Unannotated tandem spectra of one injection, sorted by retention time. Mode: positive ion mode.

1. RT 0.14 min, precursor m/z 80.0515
strong (>30%): 53.042 80.053
medium (5-30%): 50.019 51.027 78.038
weak (<5%): 52.023

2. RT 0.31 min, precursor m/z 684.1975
strong (>30%): 341.037 355.096
medium (5-30%): 147.075 207.043 221.095 295.126 401.013 429.092 429.103 429.113 429.130
weak (<5%): 73.048 73.056 281.073

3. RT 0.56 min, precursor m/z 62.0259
strong (>30%): 49.989
medium (5-30%): 40.990 42.036 46.512 50.990
weak (<5%): 40.023 41.988

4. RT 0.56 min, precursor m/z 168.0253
strong (>30%): 68.984 83.034 85.972
medium (5-30%): 55.975 66.019 81.019 84.962 113.977 127.001 127.024 127.032
weak (<5%): 103.985

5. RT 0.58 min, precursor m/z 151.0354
strong (>30%): 68.982 110.008
medium (5-30%): 66.020
weak (<5%): 67.056 86.994 96.987

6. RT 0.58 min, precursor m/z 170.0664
strong (>30%): 68.984
medium (5-30%): 66.020 86.993 110.011
weak (<5%): 67.016 70.981 82.014 87.963 111.011 111.022 111.029

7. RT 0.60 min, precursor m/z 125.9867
strong (>30%): 40.973 84.960
medium (5-30%): 56.967 71.952

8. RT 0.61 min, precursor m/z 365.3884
strong (>30%): 140.916 214.916
medium (5-30%): 84.961 144.910 158.928 170.925 186.921 214.930 218.912

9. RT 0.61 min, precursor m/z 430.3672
strong (>30%): 214.917 344.868
medium (5-30%): 84.961 140.918 170.929 186.922 282.911 384.855
weak (<5%): 158.925

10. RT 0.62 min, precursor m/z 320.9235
strong (>30%): 140.915 214.916
medium (5-30%): 84.960 158.923 170.929
weak (<5%): 96.927 186.922

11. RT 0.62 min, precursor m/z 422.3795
strong (>30%): 140.917 214.918
medium (5-30%): 170.928 215.915 232.926 331.852 344.875
weak (<5%): 84.960 158.929 186.918

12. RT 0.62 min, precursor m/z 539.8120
strong (>30%): 214.916 344.877 474.827
medium (5-30%): 140.924 170.926 458.865 474.854
weak (<5%): 140.912

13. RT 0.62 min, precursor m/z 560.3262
strong (>30%): 214.917 344.875 474.842
medium (5-30%): 140.915 312.941 458.859 474.808 474.826
weak (<5%): 182.926

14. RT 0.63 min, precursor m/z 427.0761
strong (>30%): 98.975 182.997 243.017 261.028 321.049 381.069 427.076
medium (5-30%): 110.976 140.984 143.003 158.997 170.997 201.007 231.023

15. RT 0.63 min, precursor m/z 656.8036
strong (>30%): 565.106 611.104
medium (5-30%): 182.927 283.009 313.060 321.063 343.032 521.051 611.071 634.151
weak (<5%): 343.045 372.069

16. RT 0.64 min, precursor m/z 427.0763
strong (>30%): 98.976 182.997 201.007 243.019 261.029 381.074 427.077
medium (5-30%): 110.976 124.991 140.985 143.002 158.997 170.996 321.050

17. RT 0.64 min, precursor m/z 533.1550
strong (>30%): 281.071 362.099
medium (5-30%): 85.029 158.997 182.034 182.998 191.039 200.045 201.007 219.020 243.019 261.029 272.066 381.073

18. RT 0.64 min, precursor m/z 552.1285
strong (>30%): 180.001 240.022 270.032 291.038 381.069 552.126
medium (5-30%): 134.986 149.992 189.008 201.007 210.014 231.017 300.043 321.048

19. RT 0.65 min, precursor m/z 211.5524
strong (>30%): 98.976
medium (5-30%): 45.037 56.967 68.966 69.035 71.952 73.030 85.029 97.029 110.974 158.997 182.996 201.007
weak (<5%): 170.998

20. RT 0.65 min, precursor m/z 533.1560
strong (>30%): 281.071 362.097
medium (5-30%): 85.029 158.996 170.996 182.034 191.039 200.044 219.017 243.019 261.029 272.065 381.071 441.087

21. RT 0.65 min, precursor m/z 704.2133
strong (>30%): 362.096 533.152
medium (5-30%): 182.033 191.038 272.065 281.070 381.072 441.093 533.656
weak (<5%): 200.045 261.028 704.214

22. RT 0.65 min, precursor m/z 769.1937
strong (>30%): 381.070 427.074 723.187
medium (5-30%): 243.014 261.026 321.050 365.105 441.089
weak (<5%): 201.008 428.086 543.121 603.159

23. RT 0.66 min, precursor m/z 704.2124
strong (>30%): 362.097 533.154
medium (5-30%): 191.039 272.063 281.071 381.070 441.099 533.648
weak (<5%): 145.051 182.033 200.045 261.029 533.668 704.212

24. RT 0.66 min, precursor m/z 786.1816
strong (>30%): 444.066
medium (5-30%): 261.026 282.012 365.103 381.069 723.190 786.184
weak (<5%): 243.019 321.053 441.090

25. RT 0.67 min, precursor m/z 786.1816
strong (>30%): 444.067
medium (5-30%): 261.028 282.015 381.068 723.181 786.182
weak (<5%): 243.018 321.047 441.085

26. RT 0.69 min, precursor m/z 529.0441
strong (>30%): 365.105 466.046
medium (5-30%): 113.000 127.040 183.952 203.050 243.020 285.984 321.049 346.021 444.055 444.080 529.050
weak (<5%): 261.033

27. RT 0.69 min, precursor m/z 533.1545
strong (>30%): 281.069 362.099
medium (5-30%): 85.029 145.051 158.993 182.033 191.038 219.017 263.058 272.064 321.055 381.071 533.154
weak (<5%): 161.026

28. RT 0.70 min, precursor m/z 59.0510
strong (>30%): 43.020
medium (5-30%): 41.042 42.013 44.027 59.052
weak (<5%): 44.024 51.993

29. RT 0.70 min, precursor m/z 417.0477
strong (>30%): 98.976 158.994 182.996 201.004 243.016 261.027 321.048 381.072 417.044
medium (5-30%): 110.977 124.991 140.984 170.994 381.050

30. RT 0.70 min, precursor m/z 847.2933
strong (>30%): 145.049 163.062 325.113 505.155
medium (5-30%): 85.028 127.044 186.073 204.092 343.128 487.163 487.180 649.192
weak (<5%): 164.067

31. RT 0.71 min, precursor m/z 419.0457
strong (>30%): 98.977 140.988 143.003 159.000 182.998 201.008 243.018 261.023 261.031 381.083
medium (5-30%): 85.028 170.995 381.061 419.043

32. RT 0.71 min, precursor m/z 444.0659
strong (>30%): 98.975 158.996 243.018 261.028 444.070
medium (5-30%): 110.975 140.987 143.002 170.999 182.997 201.008 282.012 321.049 381.072

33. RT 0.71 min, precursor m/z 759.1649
strong (>30%): 381.076 417.051 723.187
medium (5-30%): 261.031 321.050 365.099 441.102 501.118 603.155 723.229
weak (<5%): 145.047 231.014 243.015 603.122

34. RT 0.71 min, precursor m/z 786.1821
strong (>30%): 444.067 786.174
medium (5-30%): 261.031 282.013 381.070 441.105
weak (<5%): 243.027 321.054 365.102 723.190 723.219

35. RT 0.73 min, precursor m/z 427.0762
strong (>30%): 98.974 158.996 170.999 182.998 243.018 261.029 381.076 427.076
medium (5-30%): 84.961 143.003 201.006 321.050 381.062
weak (<5%): 140.997

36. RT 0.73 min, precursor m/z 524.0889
strong (>30%): 444.067
medium (5-30%): 158.997 200.999 243.019 261.025 282.019 321.060 381.064
weak (<5%): 85.032 98.976 261.044 326.124 381.083 444.097

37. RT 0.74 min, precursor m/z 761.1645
strong (>30%): 261.026 419.044 441.098 723.190 761.168
medium (5-30%): 163.061 201.011 243.026 381.065 381.079 383.064 417.038 723.204 725.182

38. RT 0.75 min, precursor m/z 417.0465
strong (>30%): 98.976 170.997 182.997 243.018 261.025 381.076
medium (5-30%): 110.975 124.993 201.006 321.037
weak (<5%): 158.993 273.028

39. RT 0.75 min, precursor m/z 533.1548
strong (>30%): 182.033 281.074 362.093 381.069
medium (5-30%): 145.047 158.997 191.042 201.007 219.019 261.027 272.055 272.070 281.086 382.080

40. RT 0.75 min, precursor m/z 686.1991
strong (>30%): 85.028 127.039 145.048 163.057 164.063 325.113 326.118
medium (5-30%): 86.032 97.028 128.041 146.050 289.091 290.097 488.171

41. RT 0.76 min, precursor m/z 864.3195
strong (>30%): 325.115 365.099 522.205
medium (5-30%): 163.059 203.056 302.070 343.129 487.180
weak (<5%): 91.041 181.074

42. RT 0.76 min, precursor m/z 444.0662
strong (>30%): 98.975 158.996 182.996 261.028 381.068 444.065
medium (5-30%): 110.975 140.987 152.985 170.997 201.007 243.017 282.014 321.049

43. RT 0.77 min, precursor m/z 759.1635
strong (>30%): 381.069 417.045 441.094 723.187
medium (5-30%): 243.019 261.028 321.046
weak (<5%): 127.044 145.045 163.058 321.070

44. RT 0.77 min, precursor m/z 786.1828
strong (>30%): 444.066 786.171
medium (5-30%): 261.030 381.073 723.181
weak (<5%): 201.005 321.053 381.098 441.093 445.074

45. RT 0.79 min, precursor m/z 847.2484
strong (>30%): 163.060 325.113
medium (5-30%): 85.028 127.038 145.049 204.086 326.115 343.124 466.044 487.166 505.019 505.177 667.217 668.244

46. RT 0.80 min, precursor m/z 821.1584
strong (>30%): 479.038
medium (5-30%): 316.991 365.115 821.147
weak (<5%): 196.945

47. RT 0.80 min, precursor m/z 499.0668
strong (>30%): 261.028 365.101 381.062 444.068
medium (5-30%): 98.976 140.982 158.994 182.995 243.015 282.014 444.047
weak (<5%): 85.026

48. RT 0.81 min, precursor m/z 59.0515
strong (>30%): 43.020
medium (5-30%): 42.012
weak (<5%): 59.048

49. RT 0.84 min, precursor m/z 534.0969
strong (>30%): 261.027 444.068
medium (5-30%): 158.998 182.997 243.017 282.014 321.044 444.088
weak (<5%): 98.975 471.098

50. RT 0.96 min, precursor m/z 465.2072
strong (>30%): 188.093 303.151 465.204
medium (5-30%): 98.060 121.040 250.112 303.179

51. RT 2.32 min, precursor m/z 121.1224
strong (>30%): 41.042 43.057
medium (5-30%): 77.038
weak (<5%): 56.970 61.066 65.041 91.054 93.074 103.057 105.073

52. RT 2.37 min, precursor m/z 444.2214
strong (>30%): 143.087 171.076 183.116 229.122 265.141
medium (5-30%): 145.099 155.086 167.068 171.001 185.098 193.100 201.127 211.109 265.164

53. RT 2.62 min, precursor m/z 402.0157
strong (>30%): 132.102 402.019
medium (5-30%): 190.965 322.054
weak (<5%): 58.066 149.020 321.052

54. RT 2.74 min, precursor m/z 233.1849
strong (>30%): 46.069 84.962 91.054 96.927 130.921 133.107 136.922 140.918 152.106 170.113 170.928
medium (5-30%): 70.981 175.028 175.081

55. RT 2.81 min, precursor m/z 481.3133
strong (>30%): 165.130 371.224 427.289 445.290
medium (5-30%): 81.071 142.080 185.099 249.153 261.150 283.168 319.198 445.327 463.306 481.308

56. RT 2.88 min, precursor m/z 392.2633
strong (>30%): 87.044 392.262
medium (5-30%): 149.024 150.028 306.233
weak (<5%): 43.019 43.026 58.065 251.121 268.981 357.072

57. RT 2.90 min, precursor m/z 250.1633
strong (>30%): 46.068 80.050 91.060 101.057 204.086
medium (5-30%): 43.024 56.965 84.958 98.979 102.950 143.001 147.010 250.164

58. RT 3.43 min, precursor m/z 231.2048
strong (>30%): 46.068 84.960
medium (5-30%): 67.055 81.069 91.053 101.948 123.115 151.110 156.888 169.125 171.064
weak (<5%): 69.071 130.063

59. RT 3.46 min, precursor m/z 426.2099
strong (>30%): 119.087 157.100 183.118 193.105 201.127 211.108 229.123
medium (5-30%): 143.082 155.090 168.094 173.131 181.103 359.149 409.292

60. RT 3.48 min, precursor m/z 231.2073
strong (>30%): 46.067 67.054 84.962 169.126
medium (5-30%): 98.976 123.013
weak (<5%): 55.934

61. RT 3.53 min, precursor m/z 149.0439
strong (>30%): 115.003 133.013
medium (5-30%): 43.004 45.019 61.012 65.040 71.032 73.048 75.026 93.034 102.966 121.028 149.047
weak (<5%): 44.982

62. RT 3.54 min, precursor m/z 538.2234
strong (>30%): 281.049 283.050 383.149 443.170
medium (5-30%): 147.064 223.066 282.053 343.011 353.105 368.129 417.023 449.309 505.098 521.136

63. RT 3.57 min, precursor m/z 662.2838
strong (>30%): 181.048 209.079 417.158
medium (5-30%): 93.070 149.059 177.063 191.071
weak (<5%): 121.064 153.089 167.079 323.098

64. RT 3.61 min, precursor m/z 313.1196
strong (>30%): 117.033 145.027 177.054
medium (5-30%): 84.959 89.042 91.054 209.072 209.081 213.071
weak (<5%): 78.047 79.053 143.083

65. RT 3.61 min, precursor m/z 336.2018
strong (>30%): 46.068
medium (5-30%): 173.080 205.123 227.080 295.197
weak (<5%): 84.957

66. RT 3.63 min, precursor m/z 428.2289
strong (>30%): 185.130 195.116 231.138
medium (5-30%): 105.072 131.087 143.085 145.103 157.099 189.080 203.141 213.129 232.138 338.156 380.106

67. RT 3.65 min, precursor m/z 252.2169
strong (>30%): 46.067
medium (5-30%): 45.039 89.062 133.090 211.075
weak (<5%): 73.029

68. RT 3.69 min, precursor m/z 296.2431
strong (>30%): 46.068 89.060 251.187
medium (5-30%): 45.037 149.021 195.125
weak (<5%): 101.097

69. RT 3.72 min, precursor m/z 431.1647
strong (>30%): 431.165
medium (5-30%): 431.190 431.222 431.252
weak (<5%): 431.270

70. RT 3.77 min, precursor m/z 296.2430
strong (>30%): 46.067 251.183
medium (5-30%): 45.037 89.060 130.921 145.122 149.023
weak (<5%): 101.097

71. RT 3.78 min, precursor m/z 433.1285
strong (>30%): 147.044 347.090 349.107
medium (5-30%): 107.047 119.047 187.037 199.075 229.058 255.064 291.098 375.088 415.213
weak (<5%): 189.062 375.112

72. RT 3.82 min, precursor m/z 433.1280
strong (>30%): 147.043 187.039 349.105
medium (5-30%): 107.048 119.048 181.060 189.053 199.069 255.070 275.110 285.089 347.090 375.085 433.127

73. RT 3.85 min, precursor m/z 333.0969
strong (>30%): 98.986 211.065 213.057 273.073
medium (5-30%): 91.057 107.087 151.035 185.061 258.061 301.066 301.084 315.194
weak (<5%): 46.068

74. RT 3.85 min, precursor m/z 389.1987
strong (>30%): 268.012 281.044 356.063 389.199
medium (5-30%): 74.050 179.078 180.078 223.063 267.008 273.115
weak (<5%): 91.051

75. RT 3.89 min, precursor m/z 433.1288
strong (>30%): 147.044 349.108
medium (5-30%): 107.048 119.050 121.031 161.061 187.039 189.054 255.068 291.107 319.095 347.089 375.089 433.125

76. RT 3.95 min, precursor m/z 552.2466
strong (>30%): 383.148
medium (5-30%): 177.054 229.086 291.102 305.088 312.116 319.103 330.094 337.105 351.122 368.131 443.164 443.178 499.262

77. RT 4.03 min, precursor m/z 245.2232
strong (>30%): 46.068 72.938 113.963
medium (5-30%): 81.071 85.067 93.070 100.956 101.948 116.963 119.085 155.002 183.136 185.952 200.176

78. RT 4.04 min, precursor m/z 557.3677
strong (>30%): 201.106 213.161 229.119 310.171 328.189 423.250 540.336
medium (5-30%): 183.113 201.129 282.186 423.274

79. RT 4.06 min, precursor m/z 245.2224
strong (>30%): 46.068 72.938 113.964 128.952
medium (5-30%): 55.936 81.071 91.055 95.088 96.959 115.037 116.967 183.134 185.947 200.167

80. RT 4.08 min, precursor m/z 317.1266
strong (>30%): 254.099 269.107 271.123 317.128
medium (5-30%): 255.091 255.109 256.099 257.111 270.112
weak (<5%): 46.069 84.961 195.123 244.114 271.156

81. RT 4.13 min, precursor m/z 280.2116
strong (>30%): 46.068 149.023 150.027
medium (5-30%): 57.072 74.097 93.033 121.028 234.051
weak (<5%): 58.075 65.042 81.053 84.962 122.032 196.062

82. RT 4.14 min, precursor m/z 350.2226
strong (>30%): 46.069 105.067 107.090 231.908 248.903
medium (5-30%): 80.052 81.074 165.087 201.112

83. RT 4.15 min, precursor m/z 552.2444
strong (>30%): 383.149 443.169
medium (5-30%): 319.097 319.105 351.120 368.123 517.274
weak (<5%): 121.066 191.111 229.082 277.082 305.113 323.135

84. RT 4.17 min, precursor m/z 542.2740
strong (>30%): 183.121 185.059 215.110 229.126 243.098 259.097 361.184 425.202
medium (5-30%): 117.094 185.139 211.114 229.113 450.137 524.216

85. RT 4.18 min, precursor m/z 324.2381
strong (>30%): 46.068 149.022
medium (5-30%): 79.054 103.064 119.085 149.030 279.160
weak (<5%): 324.235

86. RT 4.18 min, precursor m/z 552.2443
strong (>30%): 383.148
medium (5-30%): 291.098 321.073 351.124 353.107 368.129 443.167 481.290
weak (<5%): 205.093 229.087 319.089 350.116 351.145 453.310

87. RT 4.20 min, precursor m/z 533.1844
strong (>30%): 307.095
medium (5-30%): 161.056 177.055 215.074 289.090 308.112 321.111 339.107 339.127 469.239 487.176 497.341 533.179
weak (<5%): 137.056

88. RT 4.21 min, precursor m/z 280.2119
strong (>30%): 46.068 149.022 150.026
medium (5-30%): 93.033 94.036 121.026 122.031 135.941
weak (<5%): 45.035 57.073 73.034

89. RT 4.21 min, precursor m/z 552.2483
strong (>30%): 383.150
medium (5-30%): 291.101 337.106 351.120 368.134 443.156 443.177
weak (<5%): 177.055 263.109 276.081 336.107 384.147 499.265 517.292

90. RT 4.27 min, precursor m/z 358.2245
strong (>30%): 80.050
medium (5-30%): 46.068 79.057 91.053 133.099 147.044 170.110 341.095
weak (<5%): 93.072 95.082 165.089 225.095 298.049 341.173

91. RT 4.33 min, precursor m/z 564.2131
strong (>30%): 320.064 335.090 367.116
medium (5-30%): 167.070 177.055 279.108 305.173 307.105 331.153 472.139 483.299 504.182 511.266 523.312

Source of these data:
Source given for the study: unidentified soil organisms
Acquired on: TripleTOF 5600
Method: positive mode, TripleTOF 5600
Material: soil
Dataset: Nitrogen deposition soil samples
MassIVE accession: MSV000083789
